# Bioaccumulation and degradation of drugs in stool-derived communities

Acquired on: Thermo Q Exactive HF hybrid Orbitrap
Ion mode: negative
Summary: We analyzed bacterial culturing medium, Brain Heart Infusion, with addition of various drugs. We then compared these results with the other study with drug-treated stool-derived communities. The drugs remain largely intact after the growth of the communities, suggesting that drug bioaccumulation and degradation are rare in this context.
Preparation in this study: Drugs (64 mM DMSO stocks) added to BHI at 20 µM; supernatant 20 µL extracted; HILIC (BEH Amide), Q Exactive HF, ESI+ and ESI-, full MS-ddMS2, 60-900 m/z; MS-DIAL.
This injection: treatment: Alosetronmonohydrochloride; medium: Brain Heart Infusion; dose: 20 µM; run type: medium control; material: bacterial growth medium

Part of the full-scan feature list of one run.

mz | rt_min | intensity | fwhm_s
141.018 | 1.74 | 4.0e5 | 3
471.185 | 1.74 | 3.0e5 | 3
201.033 | 1.74 | 2.3e5 | 3
358.198 | 1.74 | 2.3e5 | 4
235.082 | 1.74 | 2.2e5 | 5
413.168 | 1.74 | 2.2e5 | 3
364.067 | 1.74 | 2.1e5 | 4
433.135 | 1.74 | 1.9e5 | 3
107.035 | 1.74 | 1.6e5 | 3
541.173 | 1.75 | 1.2e6 | 3
78.025 | 1.75 | 9.9e5 | 4
78.023 | 1.75 | 8.9e5 | 4
191.049 | 1.75 | 8.7e5 | 4
148.043 | 1.75 | 8.2e5 | 5
155.082 | 1.75 | 7.6e5 | 3
512.157 | 1.75 | 6.5e5 | 3
167.082 | 1.75 | 6.1e5 | 3
399.152 | 1.75 | 6.1e5 | 3
366.014 | 1.75 | 6.1e5 | 5
298.997 | 1.75 | 5.2e5 | 5
136.991 | 1.75 | 5.0e5 | 6
139.050 | 1.75 | 4.1e5 | 3
411.152 | 1.75 | 4.0e5 | 3
362.092 | 1.75 | 3.7e5 | 5
474.094 | 1.75 | 3.7e5 | 3
350.051 | 1.75 | 3.6e5 | 4
408.117 | 1.75 | 3.3e5 | 4
526.227 | 1.75 | 3.3e5 | 3
317.978 | 1.75 | 3.2e5 | 4
540.176 | 1.75 | 3.0e5 | 3
267.060 | 1.75 | 2.8e5 | 5
412.020 | 1.75 | 2.7e5 | 5
204.981 | 1.75 | 2.6e5 | 4
300.157 | 1.75 | 2.6e5 | 4
200.069 | 1.75 | 2.5e5 | 3
263.104 | 1.75 | 2.3e5 | 3
421.134 | 1.75 | 2.3e5 | 3
349.075 | 1.75 | 2.3e5 | 5
490.194 | 1.75 | 2.3e5 | 5
127.050 | 1.75 | 2.2e5 | 4
475.159 | 1.75 | 1.9e5 | 3
310.552 | 1.75 | 1.8e5 | 3
299.125 | 1.75 | 1.8e5 | 3
281.026 | 1.75 | 1.7e5 | 11
116.544 | 1.75 | 1.7e5 | 2
116.542 | 1.75 | 1.7e5 | 3
313.650 | 1.75 | 1.7e5 | 3
403.129 | 1.75 | 1.7e5 | 2
292.083 | 1.75 | 1.6e5 | 4
595.285 | 1.75 | 1.6e5 | 3
425.143 | 1.75 | 1.5e5 | 4
520.089 | 1.75 | 1.5e5 | 3
192.033 | 1.75 | 1.4e5 | 6
352.048 | 1.75 | 1.3e5 | 3
214.085 | 1.75 | 1.3e5 | 5
78.275 | 1.75 | 1.3e5 | 4
341.085 | 1.75 | 1.3e5 | 4
249.055 | 1.75 | 1.5e6 | 4
281.088 | 1.75 | 1.1e6 | 7
329.135 | 1.75 | 7.3e5 | 4
458.146 | 1.75 | 5.7e5 | 3
305.042 | 1.75 | 2.4e5 | 3
96.959 | 1.75 | 1.9e5 | 8
453.072 | 1.75 | 1.9e5 | 3
247.039 | 1.75 | 1.7e5 | 3
190.072 | 1.75 | 1.6e5 | 3
175.024 | 1.75 | 1.6e5 | 3
314.136 | 1.75 | 1.6e5 | 10
617.229 | 1.75 | 1.5e5 | 8
78.274 | 1.75 | 1.5e5 | 4
257.114 | 1.75 | 1.3e5 | 2
321.109 | 1.76 | 8.3e5 | 3
291.099 | 1.76 | 7.4e5 | 3
411.225 | 1.76 | 4.5e5 | 6
310.997 | 1.76 | 2.1e5 | 4
187.018 | 1.76 | 2.1e5 | 3
385.173 | 1.76 | 1.4e5 | 3
514.252 | 1.77 | 1.5e5 | 2
373.123 | 1.77 | 1.4e5 | 3
141.019 | 1.78 | 3.0e5 | 3
358.144 | 1.78 | 3.0e5 | 6
75.008 | 1.78 | 2.9e5 | 3
202.018 | 1.78 | 1.7e5 | 3
174.022 | 1.78 | 1.4e5 | 4
159.046 | 1.78 | 1.3e5 | 3
290.115 | 1.78 | 5.9e5 | 3
378.124 | 1.78 | 1.6e5 | 2
428.143 | 1.78 | 1.5e5 | 5
328.188 | 1.79 | 7.8e5 | 7
356.122 | 1.79 | 4.8e5 | 6
348.178 | 1.79 | 4.7e5 | 3
360.178 | 1.79 | 2.7e5 | 3
336.120 | 1.79 | 2.7e5 | 3
362.193 | 1.80 | 1.8e5 | 3
162.041 | 1.80 | 4.5e5 | 3
250.057 | 1.80 | 2.7e5 | 3
338.110 | 1.80 | 1.8e5 | 3
146.938 | 1.81 | 1.3e6 | 24
75.008 | 1.81 | 1.2e6 | 2
165.078 | 1.81 | 6.2e5 | 3
204.051 | 1.81 | 2.1e5 | 3
114.019 | 1.81 | 2.0e5 | 4
184.074 | 1.81 | 1.8e5 | 3
282.156 | 1.81 | 1.8e5 | 3
262.091 | 1.81 | 1.6e5 | 3
211.083 | 1.81 | 1.5e5 | 3
318.044 | 1.81 | 1.4e5 | 4
342.106 | 1.82 | 1.1e6 | 4
186.113 | 1.82 | 9.9e5 | 5
147.066 | 1.82 | 3.6e5 | 7
294.028 | 1.82 | 3.1e5 | 3
224.114 | 1.82 | 2.7e5 | 3
102.948 | 1.82 | 2.6e5 | 10
309.101 | 1.82 | 2.4e5 | 3
350.143 | 1.82 | 2.2e5 | 3
173.104 | 1.82 | 1.4e5 | 11
355.141 | 1.82 | 3.9e5 | 3
143.045 | 1.83 | 1.1e6 | 4
241.083 | 1.83 | 5.5e5 | 8
245.078 | 1.83 | 5.5e5 | 3
309.136 | 1.83 | 3.1e5 | 3
169.061 | 1.83 | 2.0e5 | 4
319.078 | 1.84 | 3.5e5 | 4
425.241 | 1.85 | 1.1e6 | 9
184.061 | 1.85 | 7.1e5 | 4
124.040 | 1.85 | 2.4e5 | 15
197.056 | 1.85 | 1.6e5 | 5
405.115 | 1.85 | 1.3e5 | 3
99.044 | 1.85 | 5.2e5 | 3
298.055 | 1.85 | 1.9e5 | 3
174.933 | 1.85 | 1.8e5 | 5
323.098 | 1.85 | 1.8e5 | 3
191.997 | 1.85 | 1.3e5 | 5
745.358 | 1.86 | 8.1e5 | 5
313.114 | 1.86 | 3.6e5 | 4
215.049 | 1.86 | 3.2e5 | 4
245.114 | 1.86 | 2.6e5 | 4
187.042 | 1.86 | 1.6e5 | 3
101.004 | 1.86 | 1.4e5 | 9
467.251 | 1.86 | 1.3e5 | 3
101.024 | 1.87 | 8.2e5 | 6
119.034 | 1.87 | 7.6e5 | 15
255.072 | 1.87 | 5.4e5 | 3
275.039 | 1.87 | 4.9e5 | 4
261.088 | 1.87 | 2.8e5 | 3
209.104 | 1.87 | 2.0e5 | 3
485.262 | 1.87 | 1.7e5 | 4
154.062 | 1.87 | 1.6e5 | 3
200.056 | 1.87 | 3.2e5 | 4
390.240 | 1.87 | 1.7e5 | 3
508.278 | 1.87 | 1.5e5 | 3
600.250 | 1.88 | 1.6e6 | 8
348.133 | 1.88 | 3.4e5 | 5
356.256 | 1.89 | 1.1e6 | 4
191.001 | 1.89 | 1.0e6 | 4
164.057 | 1.89 | 6.3e5 | 3
338.100 | 1.89 | 2.1e5 | 4
376.224 | 1.89 | 1.6e5 | 5
455.167 | 1.89 | 1.6e5 | 5
366.131 | 1.89 | 1.5e5 | 3
352.151 | 1.89 | 1.5e5 | 5
311.081 | 1.89 | 1.4e5 | 3
504.166 | 1.89 | 1.4e5 | 2
353.110 | 1.89 | 1.3e5 | 2
124.062 | 1.90 | 8.8e5 | 3
231.044 | 1.90 | 8.3e5 | 11
227.043 | 1.90 | 5.8e5 | 3
426.150 | 1.90 | 5.5e5 | 4
389.097 | 1.90 | 5.1e5 | 3
551.215 | 1.90 | 4.0e5 | 3
375.152 | 1.90 | 3.8e5 | 4
519.210 | 1.90 | 2.9e5 | 3
326.092 | 1.90 | 1.4e5 | 2
336.120 | 1.90 | 1.1e6 | 3
588.269 | 1.90 | 6.4e5 | 3
209.049 | 1.90 | 4.4e5 | 3
427.137 | 1.91 | 7.8e5 | 2
518.226 | 1.91 | 3.9e5 | 3
313.079 | 1.91 | 1.6e5 | 3
273.109 | 1.91 | 1.5e5 | 5
72.992 | 1.91 | 1.4e5 | 6
228.171 | 1.91 | 1.4e5 | 5
331.022 | 1.91 | 1.3e5 | 7
265.019 | 1.92 | 1.3e6 | 3
389.157 | 1.92 | 7.9e5 | 5
271.145 | 1.92 | 5.1e5 | 3
441.199 | 1.92 | 4.5e5 | 3
132.056 | 1.92 | 4.3e5 | 3
311.065 | 1.92 | 3.5e5 | 4
285.084 | 1.92 | 2.9e5 | 3
566.284 | 1.92 | 2.2e5 | 5
370.198 | 1.92 | 2.1e5 | 3
514.198 | 1.92 | 2.0e5 | 3
402.189 | 1.92 | 1.9e5 | 2
265.066 | 1.92 | 1.8e5 | 6
323.106 | 1.92 | 1.5e5 | 4
396.118 | 1.92 | 1.4e5 | 5
84.950 | 1.92 | 1.4e5 | 9
201.033 | 1.92 | 1.5e6 | 4
361.162 | 1.92 | 1.0e6 | 5
228.101 | 1.92 | 7.3e5 | 4
152.023 | 1.92 | 7.1e5 | 3
429.145 | 1.92 | 6.2e5 | 3
172.097 | 1.92 | 6.0e5 | 4
157.036 | 1.92 | 5.9e5 | 3
353.068 | 1.92 | 5.1e5 | 2
175.024 | 1.92 | 4.7e5 | 8
303.060 | 1.92 | 3.7e5 | 2
327.029 | 1.92 | 3.6e5 | 5
397.209 | 1.92 | 3.4e5 | 4
108.019 | 1.92 | 3.1e5 | 3
296.957 | 1.92 | 2.9e5 | 3
113.803 | 1.92 | 2.6e5 | 3
82.953 | 1.92 | 2.6e5 | 12
552.199 | 1.92 | 2.4e5 | 3
325.081 | 1.92 | 2.1e5 | 5
505.267 | 1.92 | 1.9e5 | 3
303.120 | 1.92 | 1.8e5 | 5
135.970 | 1.92 | 1.8e5 | 11
479.062 | 1.92 | 1.7e5 | 2
363.029 | 1.92 | 1.6e5 | 4
214.022 | 1.92 | 1.4e5 | 3
632.296 | 1.92 | 1.3e5 | 3
263.080 | 1.93 | 1.2e6 | 5
152.986 | 1.93 | 1.1e6 | 4
466.148 | 1.93 | 4.9e5 | 3
124.040 | 1.93 | 2.7e5 | 20
385.148 | 1.93 | 2.5e5 | 3
404.183 | 1.93 | 2.3e5 | 3
113.806 | 1.93 | 2.2e5 | 3
204.070 | 1.93 | 1.9e5 | 3
248.080 | 1.93 | 1.8e5 | 2
459.156 | 1.93 | 1.7e5 | 6
351.093 | 1.93 | 1.6e5 | 6
271.111 | 1.93 | 1.6e5 | 4
180.033 | 1.93 | 1.6e5 | 3
228.045 | 1.93 | 1.4e5 | 3
430.183 | 1.93 | 1.4e5 | 4
226.145 | 1.93 | 1.4e5 | 5
425.204 | 1.94 | 3.4e5 | 4
477.197 | 1.94 | 2.3e5 | 4
260.114 | 1.94 | 2.0e5 | 3
194.012 | 1.94 | 1.9e5 | 3
416.204 | 1.94 | 1.6e5 | 4
262.120 | 1.94 | 1.6e5 | 4
228.069 | 1.94 | 1.5e5 | 5
116.071 | 1.95 | 9.2e5 | 11
472.194 | 1.95 | 5.4e5 | 4
293.115 | 1.95 | 4.6e5 | 3
629.237 | 1.95 | 4.2e5 | 2
429.199 | 1.95 | 4.1e5 | 3
211.028 | 1.95 | 3.9e5 | 19
373.034 | 1.95 | 3.4e5 | 7
245.086 | 1.95 | 2.2e5 | 7
295.091 | 1.95 | 2.0e5 | 7
200.092 | 1.95 | 6.3e5 | 8
154.980 | 1.95 | 3.8e5 | 5
572.273 | 1.95 | 2.3e5 | 3
167.001 | 1.95 | 2.3e5 | 12
390.240 | 1.95 | 2.3e5 | 3
494.179 | 1.95 | 2.1e5 | 2
521.225 | 1.95 | 1.7e5 | 3
209.012 | 1.95 | 1.5e5 | 5
349.013 | 1.95 | 1.3e5 | 4
101.024 | 1.96 | 7.5e5 | 6
386.157 | 1.96 | 3.3e5 | 5
311.115 | 1.96 | 2.8e5 | 3
173.071 | 1.96 | 2.3e5 | 2
602.321 | 1.96 | 2.1e5 | 3
315.081 | 1.96 | 2.0e5 | 5
252.948 | 1.96 | 2.0e5 | 3
426.236 | 1.96 | 1.3e5 | 3
201.088 | 1.97 | 1.4e6 | 4
188.092 | 1.97 | 6.3e5 | 8
570.351 | 1.97 | 4.2e5 | 3
323.092 | 1.97 | 3.7e5 | 3
181.098 | 1.97 | 1.7e5 | 3
257.089 | 1.97 | 1.4e5 | 2
255.072 | 1.97 | 1.5e6 | 3
202.072 | 1.97 | 5.8e5 | 15
174.040 | 1.97 | 4.2e5 | 14
311.140 | 1.97 | 3.6e5 | 2
290.071 | 1.97 | 3.2e5 | 3
381.152 | 1.97 | 2.2e5 | 3
182.068 | 1.97 | 1.8e5 | 2
275.059 | 1.97 | 1.8e5 | 4
187.018 | 1.97 | 1.5e5 | 3
94.980 | 1.98 | 1.5e6 | 1
225.061 | 1.98 | 1.1e6 | 6
313.114 | 1.98 | 9.0e5 | 4
61.987 | 1.98 | 5.6e5 | 10
477.247 | 1.98 | 3.7e5 | 3
283.120 | 1.98 | 3.4e5 | 2
439.293 | 1.98 | 2.5e5 | 4
185.056 | 1.98 | 2.2e5 | 6
405.236 | 1.98 | 1.5e5 | 3
163.061 | 1.98 | 1.5e5 | 4
158.045 | 1.99 | 1.2e6 | 4
338.110 | 1.99 | 8.0e5 | 3
285.113 | 1.99 | 5.2e5 | 2
219.077 | 1.99 | 3.3e5 | 4
325.152 | 1.99 | 3.1e5 | 2
114.055 | 1.99 | 2.7e5 | 4
198.077 | 1.99 | 2.7e5 | 3
131.034 | 1.99 | 2.4e5 | 8
522.304 | 1.99 | 2.2e5 | 3
296.100 | 1.99 | 2.1e5 | 3
393.098 | 1.99 | 1.8e5 | 4
169.098 | 1.99 | 1.7e5 | 2
271.130 | 1.99 | 1.7e5 | 5
123.056 | 1.99 | 1.7e5 | 4
184.072 | 2.00 | 8.4e5 | 4
456.233 | 2.00 | 4.9e5 | 3
368.194 | 2.00 | 4.5e5 | 2
414.200 | 2.00 | 3.6e5 | 3
363.129 | 2.00 | 2.9e5 | 3
250.133 | 2.00 | 2.6e5 | 2
143.034 | 2.00 | 2.2e5 | 7
378.217 | 2.00 | 2.1e5 | 3
275.071 | 2.00 | 2.1e5 | 4
62.284 | 2.00 | 1.9e5 | 2
404.171 | 2.00 | 1.9e5 | 3
62.283 | 2.00 | 1.7e5 | 3
312.132 | 2.00 | 1.7e5 | 2
98.035 | 2.00 | 1.6e5 | 2
271.145 | 2.00 | 1.5e5 | 3
349.061 | 2.00 | 1.5e5 | 2
241.083 | 2.00 | 1.0e6 | 3
298.130 | 2.00 | 4.2e5 | 3
213.034 | 2.00 | 3.4e5 | 5
275.045 | 2.00 | 3.4e5 | 3
71.013 | 2.00 | 3.1e5 | 6
590.251 | 2.00 | 2.6e5 | 3
530.239 | 2.00 | 2.3e5 | 3
493.315 | 2.00 | 2.2e5 | 3
149.045 | 2.00 | 1.5e5 | 7
431.192 | 2.00 | 1.4e5 | 5
242.052 | 2.01 | 4.6e5 | 6
411.108 | 2.01 | 3.3e5 | 3
388.209 | 2.01 | 2.0e5 | 6
399.225 | 2.01 | 1.5e5 | 5
586.419 | 2.01 | 1.3e5 | 2
306.157 | 2.02 | 8.8e5 | 2
367.105 | 2.02 | 6.0e5 | 5
61.987 | 2.02 | 5.0e5 | 3
625.303 | 2.02 | 4.4e5 | 3
299.034 | 2.02 | 3.1e5 | 3
198.088 | 2.02 | 2.6e5 | 3
248.023 | 2.02 | 2.5e5 | 5
258.052 | 2.02 | 1.7e5 | 3
427.292 | 2.02 | 1.6e5 | 3
366.109 | 2.02 | 1.5e5 | 6
468.246 | 2.02 | 1.4e5 | 8
257.114 | 2.02 | 1.3e5 | 4
340.224 | 2.03 | 1.4e6 | 9
116.071 | 2.03 | 8.3e5 | 3
343.096 | 2.03 | 4.1e5 | 3
279.148 | 2.03 | 4.1e5 | 3
60.793 | 2.03 | 4.0e5 | 3
60.792 | 2.03 | 3.6e5 | 3
244.169 | 2.03 | 3.0e5 | 2
157.014 | 2.03 | 2.2e5 | 6
406.235 | 2.03 | 1.9e5 | 3
199.181 | 2.03 | 1.9e5 | 3
78.779 | 2.03 | 1.8e5 | 5
402.225 | 2.03 | 1.6e5 | 2
281.145 | 2.03 | 1.6e5 | 3
78.781 | 2.03 | 1.5e5 | 6
357.165 | 2.03 | 1.6e6 | 3
214.083 | 2.03 | 1.4e6 | 3
372.156 | 2.03 | 3.8e5 | 4
458.263 | 2.03 | 3.6e5 | 2
690.384 | 2.03 | 3.1e5 | 2
354.141 | 2.03 | 2.6e5 | 4
306.167 | 2.03 | 2.1e5 | 3
195.113 | 2.03 | 2.0e5 | 3
311.159 | 2.03 | 1.9e5 | 3
450.236 | 2.03 | 1.9e5 | 4
89.024 | 2.04 | 1.3e6 | 2
316.167 | 2.04 | 6.8e5 | 3
346.141 | 2.04 | 5.0e5 | 3
582.315 | 2.04 | 4.0e5 | 2
339.110 | 2.04 | 2.9e5 | 5
187.024 | 2.04 | 1.3e5 | 4
887.469 | 2.05 | 8.6e5 | 4
376.224 | 2.05 | 7.5e5 | 3
399.261 | 2.05 | 2.7e5 | 3
443.204 | 2.05 | 1.3e5 | 2
283.120 | 2.05 | 1.5e6 | 2
61.987 | 2.05 | 4.7e5 | 4
247.039 | 2.05 | 4.5e5 | 3
329.126 | 2.05 | 4.2e5 | 2
185.093 | 2.05 | 1.3e5 | 3
192.077 | 2.06 | 7.2e5 | 3
235.120 | 2.06 | 5.4e5 | 3
266.115 | 2.06 | 5.2e5 | 3
229.119 | 2.06 | 4.7e5 | 4
212.092 | 2.06 | 3.1e5 | 3
390.167 | 2.06 | 3.0e5 | 3
80.964 | 2.06 | 2.3e5 | 2
